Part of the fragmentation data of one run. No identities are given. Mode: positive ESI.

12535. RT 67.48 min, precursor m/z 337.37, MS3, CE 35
+++, > 50 %: 319.284
++, 15–50 %: 301.289
+, ≤ 15 %: 159.202 / 194.801 / 196.976 / 205.265 / 217.040 / 243.207 / 248.885 / 253.398 / 261.383 / 265.036 / 267.274 / 295.150

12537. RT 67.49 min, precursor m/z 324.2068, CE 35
+++, > 50 %: 268.138
+, ≤ 15 %: 212.104

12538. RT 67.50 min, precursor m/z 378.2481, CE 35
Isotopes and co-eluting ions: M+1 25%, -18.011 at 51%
+++, > 50 %: 360.151
++, 15–50 %: 183.233 / 289.223 / 329.176 / 342.920 / 361.129
+, ≤ 15 %: 114.982 / 165.061 / 221.121 / 269.775 / 282.245 / 311.895 / 334.314 / 347.096

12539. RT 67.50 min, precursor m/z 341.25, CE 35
+++, > 50 %: 323.200
+, ≤ 15 %: 123.091 / 134.934 / 148.968 / 161.043 / 217.168 / 247.146 / 253.215 / 259.257 / 260.823 / 283.043 / 295.353 / 299.219 / 305.273

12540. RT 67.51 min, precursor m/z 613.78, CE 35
+++, > 50 %: 353.312 / 595.236
++, 15–50 %: 245.267 / 343.350 / 403.337 / 407.327 / 417.190 / 459.327 / 461.676 / 544.589 / 569.232 / 580.143 / 581.216 / 596.537

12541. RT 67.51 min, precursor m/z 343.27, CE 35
+++, > 50 %: 325.257
++, 15–50 %: 240.292
+, ≤ 15 %: 269.315 / 307.193 / 308.267

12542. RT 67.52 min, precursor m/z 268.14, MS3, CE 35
+++, > 50 %: 212.045
+, ≤ 15 %: 252.183

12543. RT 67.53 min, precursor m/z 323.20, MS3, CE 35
+++, > 50 %: 197.134 / 267.330 / 305.167
++, 15–50 %: 130.947 / 142.892 / 152.827 / 169.048 / 307.080
+, ≤ 15 %: 115.999 / 161.306 / 204.630 / 205.417 / 224.859 / 277.383

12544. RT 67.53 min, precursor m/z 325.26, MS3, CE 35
+++, > 50 %: 307.319
++, 15–50 %: 196.992 / 247.224
+, ≤ 15 %: 111.091 / 143.084 / 155.054 / 167.226 / 168.997 / 171.034 / 183.148 / 211.315 / 215.239 / 225.145 / 249.068

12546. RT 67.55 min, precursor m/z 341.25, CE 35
+++, > 50 %: 323.325
+, ≤ 15 %: 161.086 / 172.998 / 193.074 / 224.910 / 229.188 / 231.193 / 245.223 / 253.041 / 255.178 / 267.224 / 269.268 / 294.779 / 297.260

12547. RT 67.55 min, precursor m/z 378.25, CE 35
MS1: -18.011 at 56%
+++, > 50 %: 289.007 / 342.669 / 361.116
++, 15–50 %: 144.913 / 146.922 / 163.038 / 329.215 / 360.161
+, ≤ 15 %: 133.166 / 139.045 / 164.997 / 185.097 / 248.947 / 267.801

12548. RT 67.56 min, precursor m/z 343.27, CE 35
+++, > 50 %: 325.269
+, ≤ 15 %: 237.238 / 239.788 / 241.171 / 268.041 / 297.066 / 308.040 / 326.285

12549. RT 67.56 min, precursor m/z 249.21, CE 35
+++, > 50 %: 172.864
+, ≤ 15 %: 98.910 / 112.996 / 116.937 / 133.096 / 139.004 / 150.889 / 158.871 / 175.093 / 186.895 / 189.032 / 190.961 / 193.072 / 230.952

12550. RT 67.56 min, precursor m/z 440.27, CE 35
+++, > 50 %: 419.344 / 422.397
++, 15–50 %: 161.204 / 193.178 / 200.068 / 248.986 / 253.954 / 287.218 / 364.185 / 386.021 / 393.432 / 423.043
+, ≤ 15 %: 278.201 / 404.712

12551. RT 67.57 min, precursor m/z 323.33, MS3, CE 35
+++, > 50 %: 305.213
++, 15–50 %: 169.132 / 247.220 / 281.351
+, ≤ 15 %: 143.063 / 148.949 / 157.053 / 170.995 / 183.074 / 197.126 / 209.049 / 212.998 / 239.428 / 277.299

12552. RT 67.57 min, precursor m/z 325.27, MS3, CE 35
+++, > 50 %: 171.029 / 307.236
++, 15–50 %: 151.096 / 203.065 / 211.067 / 215.213 / 249.230 / 255.163 / 279.298
+, ≤ 15 %: 123.006 / 141.140 / 207.292 / 213.330 / 246.993

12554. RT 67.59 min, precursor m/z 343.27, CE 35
+++, > 50 %: 325.252
+, ≤ 15 %: 211.155 / 213.173 / 243.184 / 255.203 / 269.289 / 283.138 / 307.317 / 312.097 / 326.026

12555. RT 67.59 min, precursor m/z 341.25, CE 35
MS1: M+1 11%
+++, > 50 %: 323.253
+, ≤ 15 %: 120.979 / 147.036 / 187.229 / 191.051 / 205.090 / 217.178 / 231.290 / 247.247 / 253.048 / 267.259 / 281.333 / 305.288 / 314.094

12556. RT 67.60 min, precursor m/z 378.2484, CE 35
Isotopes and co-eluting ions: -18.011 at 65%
+++, > 50 %: 360.267 / 361.263
++, 15–50 %: 288.997 / 342.711 / 343.352 / 359.323
+, ≤ 15 %: 127.068 / 145.158 / 169.023 / 201.208 / 216.764 / 329.315 / 337.402 / 355.095

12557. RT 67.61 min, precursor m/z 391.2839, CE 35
+++, > 50 %: 148.962 / 167.022 / 280.087 / 374.241
++, 15–50 %: 149.942 / 260.896 / 292.280 / 311.145 / 332.284 / 341.278 / 343.168 / 357.130 / 375.230
+, ≤ 15 %: 199.086

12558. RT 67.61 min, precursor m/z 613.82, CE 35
+++, > 50 %: 560.573 / 566.940 / 595.189 / 596.135
++, 15–50 %: 324.989 / 415.011 / 442.159 / 482.696 / 536.378 / 538.631 / 551.785 / 552.747 / 573.135 / 576.468

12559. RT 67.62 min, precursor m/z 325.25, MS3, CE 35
+++, > 50 %: 307.261
++, 15–50 %: 247.150
+, ≤ 15 %: 109.067 / 123.131 / 130.668 / 136.260 / 151.064 / 158.928 / 183.117 / 209.101 / 219.469 / 230.231 / 255.129 / 306.640

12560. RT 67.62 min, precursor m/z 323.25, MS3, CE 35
+++, > 50 %: 247.202 / 295.146 / 304.703 / 305.486
++, 15–50 %: 108.861 / 199.106 / 211.429 / 241.285 / 267.287 / 281.288 / 286.839
+, ≤ 15 %: 107.096 / 185.104 / 235.220

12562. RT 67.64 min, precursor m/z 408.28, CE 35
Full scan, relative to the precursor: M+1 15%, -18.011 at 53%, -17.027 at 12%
+++, > 50 %: 284.994 / 303.160 / 355.192 / 359.226 / 391.405
++, 15–50 %: 215.004 / 231.051 / 241.903 / 264.252 / 272.726 / 337.391 / 341.124 / 367.221
+, ≤ 15 %: 358.109

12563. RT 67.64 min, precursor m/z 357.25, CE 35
+++, > 50 %: 339.229
+, ≤ 15 %: 125.054 / 183.157 / 225.030 / 227.077 / 241.109 / 245.047 / 263.195 / 269.329 / 290.078 / 297.078 / 316.222 / 321.225 / 326.164

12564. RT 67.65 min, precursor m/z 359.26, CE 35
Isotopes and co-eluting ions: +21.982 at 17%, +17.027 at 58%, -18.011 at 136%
+++, > 50 %: 341.308
+, ≤ 15 %: 141.141 / 173.049 / 247.099 / 254.958 / 269.239 / 272.970 / 310.240 / 313.317 / 314.147 / 323.317 / 326.735 / 339.267 / 342.260

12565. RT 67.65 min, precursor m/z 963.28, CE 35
+++, > 50 %: 292.036 / 831.692 / 909.984 / 934.242 / 945.029
++, 15–50 %: 440.938 / 536.844 / 729.765 / 837.507 / 846.097 / 936.711 / 949.862
+, ≤ 15 %: 551.419

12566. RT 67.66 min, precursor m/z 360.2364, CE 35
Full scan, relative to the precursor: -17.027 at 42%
+++, > 50 %: 342.011 / 342.902
++, 15–50 %: 206.860 / 209.055 / 210.942 / 223.218 / 225.119 / 307.247 / 311.232 / 325.052
+, ≤ 15 %: 165.028 / 221.278 / 271.255 / 340.876

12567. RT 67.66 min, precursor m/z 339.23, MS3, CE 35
+++, > 50 %: 321.237
+, ≤ 15 %: 107.019 / 108.954 / 149.072 / 187.098 / 203.295 / 217.087 / 245.028 / 263.240 / 283.311 / 293.219 / 297.244 / 303.255 / 322.232

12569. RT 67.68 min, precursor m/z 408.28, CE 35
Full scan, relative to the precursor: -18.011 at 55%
+++, > 50 %: 341.334 / 359.170 / 390.343 / 391.312
++, 15–50 %: 197.074 / 256.739 / 265.082 / 276.212 / 279.252 / 281.995 / 355.073 / 372.967 / 380.945 / 398.809

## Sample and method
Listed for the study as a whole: food metagenome, blank sample
Instrument: LTQ-FT (Thermo Fisher Scientific)
Run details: food: Yogurt; organism: food metagenome
Title: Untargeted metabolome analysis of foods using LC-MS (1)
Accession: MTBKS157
